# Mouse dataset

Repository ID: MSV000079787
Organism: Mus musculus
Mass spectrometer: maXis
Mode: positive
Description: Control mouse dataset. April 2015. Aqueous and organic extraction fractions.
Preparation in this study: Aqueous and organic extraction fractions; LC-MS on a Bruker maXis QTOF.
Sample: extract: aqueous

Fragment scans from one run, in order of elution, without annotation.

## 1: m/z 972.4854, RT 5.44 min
strong (>30%): 388.0980 501.1809 572.2178 643.2534 644.2601 756.3325
medium (5-30%): 159.0925 187.1045 199.1088 201.1228 231.0625 256.1623 273.0699 355.2311 472.3129 473.1841 502.1849 573.2220 574.2205 757.3397 855.4007 856.3945

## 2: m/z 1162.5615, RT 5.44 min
strong (>30%): 173.1252 187.1087 201.1243 316.1503 462.2611 480.2734 532.2079 562.2178 601.2238 601.2792 619.2349 704.3215 715.2788 732.3175 734.3091 827.3917 845.4074 846.4058 847.4039 916.4534 917.4440 1162.5740

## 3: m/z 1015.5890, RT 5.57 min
strong (>30%): 462.2650 463.2688 480.2758 498.2850
medium (5-30%): 337.2503 338.2525 464.2746 481.2805 499.2905 516.2950
weak (<5%): 465.2740 482.2745

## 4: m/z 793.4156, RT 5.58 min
strong (>30%): 337.2512 462.2651 463.2693 500.2112
medium (5-30%): 126.0206 209.1291 227.1427 319.2397 338.2533 464.2638 480.2735 481.2751 498.2870 501.2119 502.2169 502.2563 518.2217 519.2221 536.2377 538.2778 554.2413 560.2624

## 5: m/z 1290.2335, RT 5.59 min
strong (>30%): 462.2652 480.2756 498.2851 1031.5829
medium (5-30%): 337.2506 463.2690 464.2633 481.2777 482.2753 499.2896 500.2862 516.2948 517.3000 518.3026 1032.5837 1033.5803
weak (<5%): 338.2551 538.2804 1013.5793

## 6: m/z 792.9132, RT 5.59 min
strong (>30%): 337.2512 462.2653 463.2668 500.2115
medium (5-30%): 208.0621 209.1279 227.1406 227.1788 319.2412 338.2517 464.2640 480.2753 481.2777 484.2512 498.2861 501.2158 502.2105 502.2570 518.2195 536.2338 538.2803 554.2429

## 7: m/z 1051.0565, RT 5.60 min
strong (>30%): 462.2644 463.2682 480.2769 498.2861 538.2764
medium (5-30%): 337.2513 338.2552 413.2622 464.2683 481.2788 482.2753 499.2894 500.2101 502.2588 516.2979 520.2616 521.2701 539.2795 554.2451 1031.5817 1033.5225 1034.5076

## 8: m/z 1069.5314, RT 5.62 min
strong (>30%): 462.2654 463.2675 480.2746 500.2105 554.2437 961.4635 1033.4983 1034.5094 1051.5106 1052.5164
medium (5-30%): 337.2505 464.2645 498.2835 501.2095 518.2224 536.2286 555.2465 962.4680 979.4693 997.4960 1015.4895 1069.5170

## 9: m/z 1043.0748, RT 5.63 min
strong (>30%): 462.2647 463.2677 480.2747 498.2872 538.2775
medium (5-30%): 337.2489 464.2685 481.2776 482.2772 499.2860 500.2878 502.2599 516.2952 520.2715 521.2681 539.2816 540.2764 1031.5829 1032.5859 1033.5820
weak (<5%): 338.2567 517.3008

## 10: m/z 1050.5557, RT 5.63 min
strong (>30%): 462.2639 480.2748 538.2775
medium (5-30%): 337.2494 463.2672 464.2675 481.2750 482.2795 498.2837 499.2914 500.2057 502.2613 516.2951 518.2132 520.2662 521.2748 539.2822 554.2419 961.4743 1031.5837 1032.5803 1033.5077

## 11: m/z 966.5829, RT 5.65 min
strong (>30%): 462.2647
medium (5-30%): 157.1387 173.1264 200.0999 201.1211 244.1608 286.1783 296.1952 314.2032 337.2491 342.1796 385.2419 463.2769 496.2785 498.2978 513.3027 538.2769 610.3110 627.3433 708.4019 839.4838 966.5797

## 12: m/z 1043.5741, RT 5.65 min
strong (>30%): 462.2652 463.2697 480.2746 498.2854 538.2768
medium (5-30%): 337.2492 338.2530 413.2637 464.2675 481.2777 499.2882 502.2616 516.2938 520.2673 539.2802 540.2795 1031.5795 1032.5925
weak (<5%): 482.2788 521.2665 541.2799 1033.5767

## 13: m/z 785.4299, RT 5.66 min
strong (>30%): 337.2505 462.2648 463.2690 480.2755 538.2775
medium (5-30%): 148.0033 338.2522 395.2539 413.2619 414.2679 464.2664 481.2769 484.2421 485.2499 498.2859 500.2107 502.2587 503.2569 520.2686 521.2682 539.2781 540.2831

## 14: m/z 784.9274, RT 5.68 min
strong (>30%): 337.2496 462.2645 463.2691 538.2767
medium (5-30%): 126.0229 148.0036 338.2529 395.2546 413.2621 464.2677 480.2739 481.2796 484.2464 485.2473 498.2859 500.2102 502.2549 503.2627 520.2662 521.2712 539.2803 540.2708

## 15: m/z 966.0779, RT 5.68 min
strong (>30%): 337.2485 462.2642 463.2633 464.2811 480.2716
medium (5-30%): 201.1199 213.1693 244.1652 296.1950 327.1988 358.2495 402.2795 455.2402 481.2834 498.2903 514.3187 526.2983 538.2772 566.3139 570.2926 624.3450 839.4973

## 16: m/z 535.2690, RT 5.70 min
strong (>30%): 148.0026 337.2512 395.2534 462.2649 463.2691 484.2468 500.2119
medium (5-30%): 126.0220 199.1469 208.0618 209.1306 213.1620 227.1414 319.2395 338.2532 359.2296 413.2642 464.2666 501.2149 502.2568 518.2227 520.2672

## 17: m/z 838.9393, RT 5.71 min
strong (>30%): 120.0758 129.1018 200.1022 268.1664 337.2474 338.2507 368.1929 386.1968 462.2624 463.2712 500.2161 501.2212 554.2378 632.3760 633.3859
medium (5-30%): 126.0199 143.0866 159.1124 271.1712 298.1517 299.1703 537.3264

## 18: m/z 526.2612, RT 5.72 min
strong (>30%): 126.0208 148.0033 319.2390 337.2491 413.2641 462.2657 463.2675 474.2460 484.2401 502.2511
medium (5-30%): 159.1148 161.1278 199.1474 227.1407 300.1197 338.2572 464.2852 474.7513 485.2391 503.2544 520.2637 522.2514

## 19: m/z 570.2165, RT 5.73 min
strong (>30%): 516.1859 517.1880 534.1912 570.2133
medium (5-30%): 161.0952 189.1231 199.1762 201.1249 226.1144 241.2037 281.9618 337.2461 355.2589 518.1837 525.2620 535.1984 536.1941 537.1949 552.2139 553.2053 554.2482 556.1901

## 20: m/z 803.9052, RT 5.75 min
strong (>30%): 337.2480 462.2637 463.2673
medium (5-30%): 147.0718 209.1291 319.2405 338.2521 464.2622 480.2751 481.2744 500.2140 516.1853 517.1845 518.1879 519.1854 520.2615 534.1901 536.1931 538.2784 554.2511 560.2591 570.2059

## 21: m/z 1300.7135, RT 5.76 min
strong (>30%): 462.2631 463.2659 480.2758 498.2821 516.2983 538.2816
medium (5-30%): 130.0463 227.1405 337.2499 481.2792 482.2725 517.2996 520.2724 539.2802 540.2797 1031.5957 1032.5875 1051.4998 1053.5536 1054.5686 1055.5629 1055.5763

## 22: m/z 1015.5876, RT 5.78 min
strong (>30%): 462.2659 463.2691 480.2747
medium (5-30%): 227.1461 319.2414 337.2503 338.2567 464.2733 481.2773 498.2834 499.2867 516.2996 517.3042
weak (<5%): 126.0229 465.2814 482.2799 483.2826 520.2726

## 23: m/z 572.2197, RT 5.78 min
strong (>30%): 516.1868 517.1877 534.1957 554.2424 570.2158
medium (5-30%): 129.1084 143.1117 213.1620 263.1350 335.2210 337.2523 355.2549 425.2619 462.2701 514.1760 515.1999 518.1801 535.2004 536.2329 552.2059 555.2513 569.2194

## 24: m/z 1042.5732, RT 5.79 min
strong (>30%): 462.2668 463.2678 480.2754 538.2784
medium (5-30%): 337.2522 338.2507 395.2627 413.2628 464.2646 481.2723 482.2774 498.2865 499.2870 502.2547 516.3007 520.2693 521.2742 539.2822 540.2816 554.2432 1031.5908 1033.5823

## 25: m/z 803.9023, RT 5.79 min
strong (>30%): 337.2498 462.2651
medium (5-30%): 187.1033 213.1617 227.1417 319.2349 320.2457 338.2553 463.2678 464.2674 480.2819 481.2805 484.2460 500.2136 517.1804 519.2002 534.1922 536.1955 538.2758 539.2773 555.2470 560.2640

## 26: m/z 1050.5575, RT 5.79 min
strong (>30%): 462.2656 480.2749 538.2769
medium (5-30%): 319.2430 337.2510 395.2571 413.2620 463.2685 464.2710 481.2776 482.2655 498.2848 499.2889 500.2058 502.2505 516.2939 520.2706 521.2700 539.2826 1016.4996 1031.5862 1033.5154

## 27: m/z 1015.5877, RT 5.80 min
strong (>30%): 462.2654 463.2664 480.2741
medium (5-30%): 126.0192 337.2502 464.2700 481.2771 498.2867 499.2871 516.2965
weak (<5%): 338.2550 1013.5803

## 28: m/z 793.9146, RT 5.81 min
strong (>30%): 462.2652 500.2127
medium (5-30%): 126.0214 185.1344 185.1651 227.1408 319.2369 337.2504 338.2547 413.2652 463.2689 464.2660 480.2777 481.2780 500.2623 501.2092 502.2092 518.2200 520.2666 536.2289 538.2792 554.2437

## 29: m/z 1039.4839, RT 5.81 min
strong (>30%): 462.2657 463.2681 480.2769 498.2838 538.2766
medium (5-30%): 126.0212 337.2477 338.2513 413.2616 464.2715 481.2863 499.2968 516.2983 520.2717 521.2686 539.2797 1012.1571 1012.4926 1012.8298 1013.1600 1013.4924 1031.5942

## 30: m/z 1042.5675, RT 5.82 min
strong (>30%): 462.2651 463.2690 480.2750 538.2778
medium (5-30%): 337.2469 413.2599 464.2713 481.2796 498.2862 499.2843 502.2510 516.2961 518.2373 520.2656 521.2677 539.2844 540.2852 1012.4946 1012.8207 1013.1715 1013.4880 1031.5807

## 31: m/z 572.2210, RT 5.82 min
strong (>30%): 355.2668 516.1807 517.1863 534.1953 552.2082 554.2448 570.2145
medium (5-30%): 120.0806 129.1000 159.0919 183.1176 187.0761 253.2019 254.1976 337.2521 462.2603 515.1903 518.1782 535.1928 555.2475 556.2440 572.2195

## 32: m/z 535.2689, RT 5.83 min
strong (>30%): 148.0028 337.2514 395.2564 413.2625 462.2653 484.2475 500.2121
medium (5-30%): 126.0207 159.1149 199.1477 208.0627 213.1644 227.1433 227.1777 319.2388 338.2563 463.2667 501.2135 502.2549 518.2231 519.2224 520.2657

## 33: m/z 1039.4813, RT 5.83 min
strong (>30%): 462.2664 463.2652 480.2746 538.2759
medium (5-30%): 126.0231 337.2531 338.2545 464.2610 481.2788 482.2799 484.2574 498.2861 499.2896 516.2914 520.2704 539.2844 540.2886 1012.1500 1012.5022 1012.8455 1013.1407 1013.4921

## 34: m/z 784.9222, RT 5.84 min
strong (>30%): 337.2504 462.2646 463.2659 520.2684 538.2777
medium (5-30%): 148.0013 201.1251 227.1426 319.2357 338.2505 413.2629 464.2695 480.2749 481.2767 484.2453 500.2106 502.2570 503.2613 521.2674 539.2811 540.2799 554.2449

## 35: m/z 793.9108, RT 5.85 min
strong (>30%): 462.2668 463.2664 500.2104
medium (5-30%): 173.1262 199.1488 212.1004 213.1636 319.2388 337.2513 413.2633 464.2681 480.2737 481.2788 501.2130 502.2608 518.2095 520.2666 536.2350 538.2748 554.2471 555.2490 560.2568

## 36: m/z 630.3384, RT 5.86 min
strong (>30%): 110.0715 120.0794 129.1019 130.0877 185.1651 200.1409 201.1165 211.1376 213.1517 217.1336 218.1508 229.0974 267.1055 285.1299 318.2143 396.1659 414.1764 444.2656 444.7497 529.2039 539.2781 546.3208

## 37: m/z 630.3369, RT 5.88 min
strong (>30%): 110.0706 120.0806 153.1013 185.1653 218.1462
medium (5-30%): 129.1008 212.1016 213.1591 219.1507 229.1004 242.1485 249.0957 325.1801 326.1727 342.1834 414.1752 418.2566 444.7172 444.7506 500.2437 539.2639 553.2884

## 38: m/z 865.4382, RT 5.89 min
strong (>30%): 129.1042 181.0951 227.1406 256.1260 280.1649 295.1385 296.1367 337.2516 394.2034 419.1834 436.2163 437.2203 462.2686 463.2689 535.2857 536.2866 553.3019 610.3172
medium (5-30%): 120.0799 199.1053 353.1740 454.2265

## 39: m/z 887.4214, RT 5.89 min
strong (>30%): 462.2643 887.4177
medium (5-30%): 129.1049 185.1662 187.0804 199.1778 209.1350 211.1457 213.1623 215.1341 228.1391 231.0998 337.2491 412.2478 463.2719 480.2707 502.2478 538.2759 540.2745 554.2473 740.3598 827.4279

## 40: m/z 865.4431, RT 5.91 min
strong (>30%): 280.1623 295.1395 337.2592 436.2149 437.2184 462.2689 535.2834
medium (5-30%): 120.0809 181.0973 199.1082 256.1286 338.2557 394.2094 419.1866 454.2242 463.2706 464.2601 490.2656 536.2883 553.2880 554.2457 610.3240

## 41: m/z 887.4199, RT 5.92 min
strong (>30%): 462.2675 463.2690 887.4180
medium (5-30%): 126.0193 129.0695 136.0762 155.0769 159.0884 185.1317 209.1337 215.1392 217.1310 226.1228 227.1384 244.1650 337.2446 413.2703 554.2404 617.3288 740.3618 741.3528 871.3676

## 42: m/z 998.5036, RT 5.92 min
strong (>30%): 337.2512 462.2656 480.2762
medium (5-30%): 120.0789 126.0194 227.1406 319.2378 338.2578 463.2680 464.2732 481.2746 482.2895 496.2590 498.2853 499.2873 538.2828 554.2360 742.9333 831.4464
weak (<5%): 355.2601 520.2658 979.5430

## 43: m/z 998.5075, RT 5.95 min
strong (>30%): 462.2672 463.2692 480.2777
medium (5-30%): 126.0217 129.1015 155.0794 208.0639 227.1797 260.1028 309.2605 319.2399 337.2530 338.2528 352.1545 464.2702 481.2767 482.2756 498.2869 499.2905 500.2863 516.2952 829.0954

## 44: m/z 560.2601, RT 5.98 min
strong (>30%): 337.2489 558.2375 560.2593
medium (5-30%): 130.0657 159.0969 183.1130 208.0134 211.1521 223.9914 242.0033 244.0188 335.1796 502.2567 504.2184 506.2235 507.2329 524.2357 525.2384 552.2000 554.2447 555.2466 558.2856

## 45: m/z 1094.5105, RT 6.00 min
strong (>30%): 229.1538 462.2638 463.2693 498.2830 1091.5120
medium (5-30%): 130.0669 201.1217 217.1142 228.1332 230.1566 299.1661 337.2558 344.1849 345.1808 464.2782 480.2714 538.2805 554.2463 600.2633 729.2982 730.3006 998.4612

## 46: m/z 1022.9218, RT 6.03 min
strong (>30%): 159.0918 337.2510 357.1535 436.1517 462.2668 463.2706 471.1972 480.2733 542.2355 543.2358 705.2933
medium (5-30%): 120.0829 129.0996 174.0526 262.1081 333.1443 358.1572 538.2774 706.2936 709.2413 780.2744 825.0031

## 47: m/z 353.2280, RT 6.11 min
strong (>30%): 353.2267
medium (5-30%): 119.0873 133.1009 153.0341 172.1196 173.0949 180.0552 181.0288 192.0744 192.1075 227.1776 236.0792 256.1413 272.9293 287.1053 299.1189 302.0967 306.1017 315.1017 330.7943 335.2230 344.7550

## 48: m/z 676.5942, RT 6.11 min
strong (>30%): 120.0827 159.1126 187.1060 231.1219
medium (5-30%): 110.0718 111.0759 114.0893 129.1022 143.1143 155.0555 171.1151 229.1169 290.1205 311.1785 324.1220 341.2291 343.2021 383.2862 423.1938 536.2339 554.2631 628.3403

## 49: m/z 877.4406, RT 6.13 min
strong (>30%): 120.0814 241.0816 330.1280 401.1646
medium (5-30%): 129.1019 161.0914 171.1132 214.1182 257.1594 259.0929 285.1509 302.1297 331.1311 374.1981 402.1646 462.2686 500.2353 654.8289 655.3187 716.3177 719.3474 747.3548

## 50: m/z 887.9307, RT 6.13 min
strong (>30%): 302.1311 330.1276 401.1662 462.2682 554.2452 887.9230
medium (5-30%): 120.0806 129.1016 136.0752 187.1038 241.0816 331.1329 337.2522 402.1699 403.1729 464.2660 500.2327 555.2476 556.2391 560.2573 587.2678 759.9055

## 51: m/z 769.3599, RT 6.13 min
strong (>30%): 180.1015 303.1689
medium (5-30%): 110.0721 120.0819 129.1004 136.0772 167.0828 181.1043 183.1475 304.1712 343.1625 356.1323 462.2627 463.2654 468.2508 469.2524 479.1980 480.1998 482.2830 554.2415 583.2870 644.2774

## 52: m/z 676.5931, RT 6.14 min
strong (>30%): 120.0785 159.0902 159.1131 187.1079 195.0831 217.0845 542.2324
medium (5-30%): 110.0704 129.1012 136.0782 147.1171 173.1290 187.0834 201.1191 216.1082 231.1158 245.0789 270.1348 290.1150 343.2232 471.1953 554.2422

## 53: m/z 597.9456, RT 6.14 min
strong (>30%): 120.0788 337.2506 358.1687 436.2435 462.2711 554.2449 555.2333 572.2549 573.2380
medium (5-30%): 170.0424 178.0487 185.1595 213.0827 259.0950 286.1317 510.1885 519.2057 520.2173 556.1950 556.2360 583.2569 596.2817

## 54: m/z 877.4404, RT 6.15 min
strong (>30%): 120.0794 129.1015 228.1344 241.0824 285.1539 330.1295 401.1654 462.2615 500.2327 554.2413 654.8215 747.3500
medium (5-30%): 161.0911 240.1341 259.0910 302.1273 331.1293 402.1695 463.2709 655.3188 747.8589 797.4014

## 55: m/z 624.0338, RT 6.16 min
strong (>30%): 622.0291
medium (5-30%): 477.9891 540.0053

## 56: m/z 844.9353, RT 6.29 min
strong (>30%): 101.0727 118.0887 120.0817 129.1006 136.0759 185.0921 185.1633 199.1046 211.1449 219.1334 229.1009 242.1490 328.1832 329.1804 330.1764 337.2514 343.2022 347.1892 462.2626 688.3606 741.3572 789.3471

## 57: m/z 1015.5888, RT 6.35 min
strong (>30%): 462.2657 463.2682 464.2771 480.2739 498.2870
medium (5-30%): 319.2435 337.2498 338.2454 465.2809 481.2769 482.2890 499.2888 516.2937
weak (<5%): 126.0239 203.1184 227.1455 466.2860 483.2847 517.2995 520.2684

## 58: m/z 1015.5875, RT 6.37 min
strong (>30%): 462.2654 464.2797 480.2758 498.2844
medium (5-30%): 208.0620 337.2503 463.2698 465.2824 481.2792 482.2883 483.2917 499.2878 516.2973 522.2778 1015.5818
weak (<5%): 338.2535 500.2894 517.3039

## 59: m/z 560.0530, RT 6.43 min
strong (>30%): 129.1002 136.0742 175.1163 183.1101 185.1255 201.1209 228.1313 229.1169 370.1952 405.2035 518.2902 538.2469 555.2390 558.2371
medium (5-30%): 130.1072 166.0830 231.1039 341.2165 500.2831 506.2343 524.2391 545.3181

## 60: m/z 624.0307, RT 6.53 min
strong (>30%): 622.0292
medium (5-30%): 540.0057

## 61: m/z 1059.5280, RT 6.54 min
strong (>30%): 120.0804 464.2796 520.1957 560.2579 1059.5189
medium (5-30%): 129.0981 339.2599 462.2670 465.2782 480.2694 482.2857 500.2917 502.2471 518.1996 521.2979 522.1895 522.2856 545.2649 965.5088 1021.5304 1056.5214 1057.5006

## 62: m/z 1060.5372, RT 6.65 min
strong (>30%): 120.0798 159.0926 464.2813
medium (5-30%): 121.0807 129.1003 136.0759 155.0827 187.1439 211.1394 215.1431 259.1131 273.1562 462.2722 465.2792 482.2829 486.2763 538.2901 560.2649 561.2589 983.7952 993.0374 1057.5494

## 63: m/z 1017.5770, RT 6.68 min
strong (>30%): 462.2656 464.2788 465.2859 480.2747
medium (5-30%): 110.0716 130.0680 136.0730 159.0917 221.1232 337.2481 463.2711 466.2950 481.2826 482.2895 486.2663 498.2830 499.2863 500.3034 501.2987 522.2852 542.2428 875.0967
